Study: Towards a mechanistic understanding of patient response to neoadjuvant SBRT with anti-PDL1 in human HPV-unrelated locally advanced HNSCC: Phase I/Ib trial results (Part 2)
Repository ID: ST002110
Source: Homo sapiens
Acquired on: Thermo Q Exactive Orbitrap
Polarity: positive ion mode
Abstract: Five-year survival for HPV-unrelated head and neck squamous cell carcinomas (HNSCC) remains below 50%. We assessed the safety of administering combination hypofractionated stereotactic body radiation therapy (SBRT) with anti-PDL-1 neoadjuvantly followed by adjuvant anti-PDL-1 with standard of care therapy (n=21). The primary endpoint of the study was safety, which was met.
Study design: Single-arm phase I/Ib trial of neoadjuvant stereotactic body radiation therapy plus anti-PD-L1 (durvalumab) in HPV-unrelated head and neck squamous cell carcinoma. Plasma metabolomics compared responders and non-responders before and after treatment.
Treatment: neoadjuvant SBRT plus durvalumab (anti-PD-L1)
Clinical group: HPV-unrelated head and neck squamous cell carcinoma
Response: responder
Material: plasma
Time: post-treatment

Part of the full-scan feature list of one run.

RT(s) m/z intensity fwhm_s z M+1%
172 187.071 2.7e3 18 - -
172 153.044 2.6e3 11 - -
172 119.089 2.2e3 10 - -
172 145.127 2.1e3 4 - -
172 615.459 1.7e3 5 - -
172 72.043 1.4e3 3 - -
172 120.025 4.6e3 11 - -
172 98.961 2.7e3 19 - -
172 281.247 1.5e3 3 - -
173 216.981 9.5e3 25 - -
173 90.507 8.0e3 7 - -
173 133.530 4.9e3 20 - -
173 756.551 4.6e3 3 - -
173 788.670 2.6e3 12 - -
173 184.018 2.3e3 13 - -
173 212.201 2.2e3 3 - -
173 121.023 2.1e3 7 - -
174 378.041 1.6e3 3 - -
174 265.252 1.0e4 2 - -
174 226.216 2.2e3 8 - -
174 69.070 1.5e3 2 - -
175 221.994 3.2e3 15 - -
175 132.102 2.5e3 14 - -
175 368.425 2.4e3 6 - -
175 366.373 2.2e3 23 - -
175 151.123 2.0e3 6 - -
175 208.020 1.6e3 4 - -
175 248.170 1.6e3 10 - -
175 760.583 2.5e5 24 1 42
175 544.339 1.3e5 6 1 32
175 520.339 8.6e4 5 1 32
175 566.321 3.8e4 6 1 24
175 542.321 1.9e4 5 1 31
175 794.604 1.5e4 15 1 40
175 185.983 1.4e4 38 - -
175 835.603 1.4e4 19 - -
175 84.057 1.2e4 15 - -
175 840.522 5.4e3 8 - -
175 808.074 4.7e3 12 - -
175 236.998 4.3e3 5 - -
175 797.083 3.5e3 22 - -
175 880.476 3.1e3 9 - -
175 225.196 2.9e3 23 - -
175 119.089 2.6e3 2 - -
175 237.020 2.4e3 10 - -
175 768.553 2.2e3 19 - -
175 172.152 2.2e3 22 - -
175 213.983 2.1e3 5 - -
175 261.131 1.8e3 4 - -
175 394.352 1.7e3 8 - -
175 228.232 1.5e3 8 - -
175 389.973 1.5e3 3 - -
175 213.142 1.5e3 3 - -
175 135.117 1.4e3 6 - -
176 812.607 2.2e4 24 - -
176 99.055 8.4e3 3 - -
176 796.525 7.4e3 4 - -
176 752.558 6.9e3 8 - -
176 798.539 4.8e3 15 - -
176 807.067 4.6e3 11 - -
176 71.060 2.9e3 4 - -
176 512.334 2.6e3 9 - -
176 100.039 1.6e3 4 - -
176 815.635 1.3e3 4 - -
176 114.091 1.2e4 24 - -
176 82.065 6.4e3 4 - -
176 735.572 6.1e3 8 - -
176 199.015 3.7e3 10 - -
176 857.585 3.6e3 13 - -
176 305.303 3.3e3 5 - -
176 79.021 2.8e3 12 - -
176 706.537 2.4e3 3 - -
176 187.126 2.4e3 31 - -
176 891.542 2.3e3 5 - -
176 774.540 2.2e3 5 - -
176 273.167 2.1e3 6 - -
176 226.159 1.8e3 4 - -
176 144.940 1.8e3 5 - -
176 82.048 1.3e3 3 - -
177 140.082 3.3e4 2 - -
177 129.066 2.3e3 6 - -
177 133.063 1.3e3 5 - -
177 354.336 4.9e3 2 - -
177 797.586 4.4e3 27 - -
177 807.633 3.7e3 4 - -
177 820.619 2.4e3 7 - -
177 836.666 2.0e3 4 - -
177 754.059 2.0e3 5 - -
177 438.297 2.0e3 6 - -
177 216.986 1.9e3 11 - -
177 178.159 1.9e3 12 - -
177 841.527 1.9e3 17 - -
177 190.902 1.8e3 4 - -
177 214.253 1.6e3 11 - -
177 343.285 1.6e3 3 - -
177 229.199 1.5e3 3 - -
177 779.572 1.5e3 5 - -
178 226.180 7.0e3 3 - -
178 336.326 2.3e3 5 - -
178 526.376 1.9e3 3 - -
178 268.263 1.8e3 4 - -
178 254.190 1.3e3 4 - -
178 185.007 2.2e3 24 - -
178 880.475 1.8e3 4 - -
178 130.050 1.3e3 5 - -
179 516.305 8.0e3 10 1 26
179 111.522 5.5e3 11 - -
179 496.420 5.0e3 5 - -
179 112.518 1.9e3 8 - -
179 87.055 1.9e3 5 - -
179 103.095 1.1e3 5 - -
179 494.323 2.5e4 9 1 31
179 521.419 9.1e3 2 - -
179 561.412 6.7e3 2 - -
179 452.394 5.8e3 4 - -
179 823.543 2.2e3 6 - -
179 848.551 1.9e3 6 - -
179 145.030 1.7e3 4 - -
180 408.368 5.9e3 5 - -
180 413.323 3.0e3 4 - -
180 774.595 2.3e3 12 - -
180 850.554 1.9e3 6 - -
180 164.998 1.6e3 4 - -
180 121.023 1.3e3 4 - -
180 133.063 1.2e3 6 - -
180 140.082 2.9e4 4 - -
180 113.107 1.3e3 5 - -
180 78.031 1.2e3 5 - -
181 179.093 1.1e4 4 - -
181 163.098 9.1e3 3 - -
181 149.082 4.1e3 8 - -
181 106.950 2.9e3 5 - -
181 139.087 1.6e3 6 - -
181 71.061 1.5e3 3 - -
181 491.370 3.8e3 5 - -
181 821.587 2.5e3 4 - -
181 209.153 2.5e3 6 - -
181 772.075 2.4e3 7 - -
181 148.987 2.3e3 9 - -
181 185.988 1.6e3 7 - -
182 469.388 8.2e3 3 - -
182 244.191 4.2e3 4 - -
182 91.504 2.6e3 6 - -
182 541.448 1.6e3 6 - -
183 584.472 4.1e3 2 - -
183 364.342 3.1e3 9 - -
183 781.617 1.4e3 5 - -
183 106.001 2.7e3 10 - -
184 540.446 5.2e3 3 - -
184 340.393 1.1e3 4 - -
184 179.093 1.7e4 4 - -
184 136.087 8.2e3 7 - -
184 496.420 6.9e3 2 - -
184 482.360 3.7e3 11 - -
184 808.076 3.1e3 11 - -
184 457.350 2.9e3 5 - -
184 819.572 2.9e3 6 - -
184 167.998 1.9e3 5 - -
184 364.357 1.6e3 5 - -
184 196.865 1.5e3 9 - -
184 226.035 1.2e3 3 - -
185 122.924 5.0e3 3 - -
185 112.519 2.6e3 6 - -
185 138.906 7.7e3 7 - -
185 798.538 4.4e3 4 - -
185 815.693 2.3e3 5 - -
185 130.086 2.1e3 5 - -
185 252.195 2.0e3 5 - -
185 268.263 1.9e3 3 - -
185 768.553 1.7e3 7 - -
185 212.201 1.5e3 5 - -
186 81.045 6.6e4 2 - -
186 140.082 3.5e4 4 - -
186 99.055 2.3e4 4 - -
186 163.098 1.6e4 3 - -
186 98.071 9.5e3 4 - -
186 71.060 9.2e3 2 - -
186 90.507 3.9e3 4 - -
186 175.098 2.5e3 3 - -
187 570.355 3.3e3 6 - -
187 369.297 2.5e3 8 - -
187 822.540 2.2e3 6 - -
187 469.388 2.1e3 4 - -
187 256.263 2.1e3 9 - -
187 482.405 2.1e3 6 - -
187 491.370 2.0e3 6 - -
187 350.326 1.8e3 5 - -
187 384.346 1.7e3 4 - -
187 184.112 1.7e3 10 - -
187 113.107 1.4e3 8 - -
187 112.021 3.7e3 4 - -
187 395.220 3.5e3 2 - -
187 116.071 1.3e3 10 - -
188 104.107 1.9e4 2 - -
188 139.915 1.1e4 2 - -
188 79.990 1.0e4 2 - -
188 563.428 3.2e3 8 - -
188 142.123 2.7e3 28 - -
188 145.031 2.4e3 11 - -
188 116.082 2.1e3 8 - -
188 175.954 2.0e3 3 - -
188 151.097 1.9e3 9 - -
188 214.180 1.7e3 7 - -
188 522.596 1.4e3 6 - -
188 833.650 2.7e3 8 - -
188 227.154 2.2e3 10 - -
188 333.334 2.2e3 8 - -
188 145.127 2.2e3 7 - -
188 550.628 1.9e3 7 - -
188 770.601 1.6e3 4 - -
189 81.045 1.4e5 2 1 4
189 113.071 9.0e4 3 - -
189 140.082 8.3e4 2 - -
189 99.055 5.6e4 2 - -
189 95.060 3.4e4 2 - -
189 85.040 3.1e4 3 - -
189 179.093 2.5e4 2 - -
189 98.071 2.5e4 2 - -
189 71.060 1.7e4 2 - -
189 84.057 1.0e4 9 - -
189 120.056 9.6e3 3 - -
189 100.039 6.7e3 5 - -
189 167.093 5.3e3 4 - -
189 87.055 3.7e3 2 - -
189 123.055 2.9e3 4 - -
189 820.490 2.2e3 7 - -
189 299.110 2.1e3 6 - -
189 110.071 1.0e4 3 - -
189 149.082 9.3e3 3 - -
189 135.067 6.8e3 3 - -
189 76.039 5.3e3 4 - -
189 129.066 3.2e3 6 - -
189 155.118 3.2e3 5 - -
189 115.087 2.4e3 21 - -
189 850.555 2.0e3 7 - -
189 880.477 1.9e3 4 - -
189 199.015 1.8e3 4 - -
189 89.506 1.8e3 3 - -
189 103.095 1.6e3 11 - -
189 114.066 1.5e3 6 - -
189 212.201 1.5e3 2 - -
190 114.091 9.4e3 5 - -
190 132.035 6.8e3 4 - -
190 615.459 4.7e3 7 - -
190 610.504 3.7e3 9 - -
190 185.988 2.0e3 8 - -
190 139.086 1.9e3 4 - -
190 593.477 3.5e3 4 - -
192 140.082 4.2e4 2 - -
192 99.055 1.7e4 3 - -
192 182.154 3.2e3 7 - -
192 185.007 2.0e3 4 - -
192 123.100 1.5e3 4 - -
193 163.001 4.8e3 9 - -
193 130.533 3.4e3 23 - -
193 192.138 2.6e3 19 - -
193 138.995 2.5e3 27 - -
193 717.590 2.5e3 4 - -
193 90.091 2.3e3 3 - -
193 218.919 2.0e3 6 - -
193 93.057 1.8e3 13 - -
193 216.986 1.6e3 2 - -
193 231.928 6.2e3 4 - -
193 751.570 1.8e3 3 - -
193 145.022 1.8e3 8 - -
194 155.154 3.4e3 21 - -
194 112.021 3.2e3 3 - -
194 750.406 2.9e3 19 - -
194 225.138 2.8e3 3 - -
194 767.574 2.6e3 4 - -
194 151.123 2.5e3 6 - -
194 822.540 1.9e3 4 - -
194 226.035 1.4e3 5 - -
194 208.891 1.3e3 6 - -
194 103.955 2.5e5 19 - -
194 105.953 1.1e5 11 - -
194 181.930 4.3e3 15 - -
194 431.351 2.5e3 4 - -
194 135.003 2.2e3 4 - -
194 231.251 2.1e3 6 - -
194 818.603 1.7e3 4 - -
194 367.991 1.5e3 4 - -
195 198.862 4.9e3 4 - -
195 865.528 3.5e3 19 - -
195 120.102 2.4e3 13 - -
195 443.334 2.2e3 9 - -
195 167.093 5.3e3 9 - -
195 158.986 2.0e3 6 - -
195 167.999 2.0e3 5 - -
195 91.006 2.0e3 19 - -
196 628.194 4.8e3 2 - -
196 199.015 1.6e3 7 - -
196 787.665 1.6e3 6 - -
197 98.071 1.8e4 4 - -
197 140.904 7.3e3 13 - -
197 179.933 5.6e3 9 - -
197 154.990 5.5e3 22 - -
197 841.525 4.0e3 3 1 72
197 835.665 3.6e3 18 - -
197 178.159 2.9e3 22 - -
197 794.060 2.8e3 16 - -
197 221.870 2.6e3 13 - -
197 848.544 2.5e3 10 - -
197 279.232 2.0e3 5 - -
197 137.025 1.6e3 5 - -
198 100.063 4.9e4 9 - -
198 85.040 2.9e4 9 - -
198 68.050 6.7e3 9 - -
198 154.097 6.3e3 6 - -
198 159.076 5.5e3 8 - -
198 197.103 4.8e3 7 - -
198 155.118 3.6e3 11 - -
198 205.017 3.6e3 13 - -
198 202.109 3.3e3 9 - -
198 177.113 3.3e3 11 - -
198 164.998 2.4e3 4 - -
198 96.064 1.9e3 7 - -
198 192.138 1.6e3 7 - -
198 753.054 1.6e3 8 - -
198 123.971 1.4e4 14 - -
198 70.048 2.6e3 8 - -
198 165.925 2.4e3 9 - -
198 805.554 2.0e3 4 - -
198 78.031 1.7e3 4 - -
199 141.085 6.4e3 6 - -
199 150.103 4.2e3 9 - -
199 744.552 3.5e3 7 - -
199 807.068 3.4e3 16 - -
199 795.067 3.3e3 7 - -
199 188.093 2.9e3 8 - -
199 224.988 2.6e3 15 - -
199 114.066 2.4e3 12 - -
199 213.142 2.1e3 5 - -
199 133.063 2.0e3 9 - -
199 424.363 1.8e3 7 - -
199 754.059 1.5e3 3 - -
199 563.427 3.7e3 2 - -
199 833.650 3.0e3 8 - -
200 520.339 2.3e5 10 1 28
200 542.321 9.4e4 8 1 27
200 838.509 1.1e4 13 - -
200 162.907 9.2e3 13 - -
200 429.372 8.8e3 4 1 39
200 600.279 8.5e3 9 1 34
200 182.985 8.5e3 19 - -
200 840.522 7.7e3 8 - -
200 216.922 6.3e3 12 - -
200 226.951 5.3e3 9 - -
200 225.196 4.6e3 3 - -
200 196.865 4.4e3 12 - -
200 735.572 3.6e3 2 - -
200 268.263 3.5e3 13 - -
200 173.941 3.5e3 19 - -
200 797.083 3.3e3 4 2 87
200 756.551 3.2e3 13 - -
200 225.138 2.9e3 18 - -
200 866.529 2.7e3 13 - -
200 495.327 2.6e3 11 - -
200 518.321 2.6e3 11 - -
200 858.596 2.5e3 4 - -
200 497.342 2.4e3 5 - -
200 70.065 2.3e3 5 - -
200 187.126 1.9e3 5 - -
200 293.097 1.8e3 9 - -
200 662.442 1.7e3 4 - -
200 227.015 1.5e3 3 - -
200 101.071 3.0e5 45 - -
200 81.045 1.9e5 2 1 4
200 80.948 1.7e5 14 - -
200 113.071 1.3e5 5 1 6
200 140.082 1.2e5 5 - -
200 99.055 6.1e4 3 - -
200 82.945 5.3e4 14 - -
200 121.974 4.4e4 14 - -
200 179.093 4.0e4 5 - -
200 95.060 3.3e4 5 - -
200 163.098 3.2e4 7 1 10
200 122.071 2.6e4 3 1 8
200 136.087 2.0e4 8 - -
200 71.060 2.0e4 2 - -
200 124.050 1.7e4 7 - -
200 166.097 1.7e4 16 - -
200 104.107 1.6e4 3 - -
200 161.082 1.3e4 6 - -
200 84.044 1.3e4 17 - -
200 138.906 1.2e4 13 - -
200 84.057 1.2e4 13 - -
200 107.967 1.1e4 14 - -
200 152.082 1.0e4 3 - -
200 96.922 1.0e4 14 - -
200 72.044 9.4e3 6 - -
200 203.933 9.3e3 13 - -
200 120.055 9.3e3 6 - -
200 96.056 9.0e3 10 - -
200 148.087 8.7e3 5 - -
200 96.068 8.2e3 5 - -
200 82.065 7.8e3 5 - -
200 117.066 7.7e3 6 - -
200 100.039 7.2e3 5 - -
200 135.079 6.8e3 10 - -
